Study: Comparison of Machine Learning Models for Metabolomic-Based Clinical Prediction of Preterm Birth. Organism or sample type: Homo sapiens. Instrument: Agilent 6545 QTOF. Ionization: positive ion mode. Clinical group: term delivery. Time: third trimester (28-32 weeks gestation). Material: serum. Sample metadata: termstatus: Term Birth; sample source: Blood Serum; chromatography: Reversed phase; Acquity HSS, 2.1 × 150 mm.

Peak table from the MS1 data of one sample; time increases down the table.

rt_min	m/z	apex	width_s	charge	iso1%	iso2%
7.56	393.187	8.0e2	5	-	-	-
7.57	309.145	2.3e3	5	1	19	-
7.57	725.463	1.4e3	10	-	-	-
7.58	418.253	3.1e3	9	2	43	-
7.58	374.226	1.6e3	10	-	-	-
7.58	637.411	1.3e3	9	1	38	-
7.58	503.827	7.7e2	10	-	-	-
7.58	259.093	3.4e3	4	1	19	-
7.58	396.239	2.6e3	8	2	36	-
7.58	462.780	1.5e3	9	-	-	-
7.58	230.247	1.4e3	5	-	-	-
7.58	302.213	1.3e3	3	-	-	-
7.58	149.023	1.0e3	3	-	-	-
7.59	681.437	1.6e3	10	1	33	-
7.59	219.135	1.1e3	13	-	-	-
7.59	459.801	8.7e2	10	-	-	-
7.59	329.156	7.8e2	6	-	-	-
7.60	136.059	1.2e3	4	-	-	-
7.60	122.964	8.8e2	79	-	-	-
7.61	405.250	1.8e3	3	1	23	-
7.61	91.054	8.1e2	5	-	-	-
7.61	199.132	7.8e2	4	-	-	-
7.61	239.124	2.9e3	5	1	13	-
7.61	148.562	1.0e3	4	-	-	-
7.62	332.182	1.2e3	6	-	-	-
7.62	593.385	9.0e2	10	1	39	-
7.62	216.126	7.6e2	4	-	-	-
7.63	289.176	2.7e3	4	1	19	-
7.63	304.283	1.1e3	5	-	-	-
7.63	68.993	1.9e3	101	-	-	-
7.63	185.153	1.0e3	4	-	-	-
7.64	505.333	3.4e3	7	1	28	-
7.64	288.288	2.4e3	3	1	20	-
7.65	369.225	1.1e3	10	-	-	-
7.65	409.218	5.3e3	4	1	18	-
7.65	172.169	1.8e3	4	-	-	-
7.65	367.171	1.6e3	4	1	21	-
7.65	491.281	7.9e2	14	2	48	-
7.66	133.557	1.4e3	4	-	-	-
7.66	231.097	1.0e3	4	-	-	-
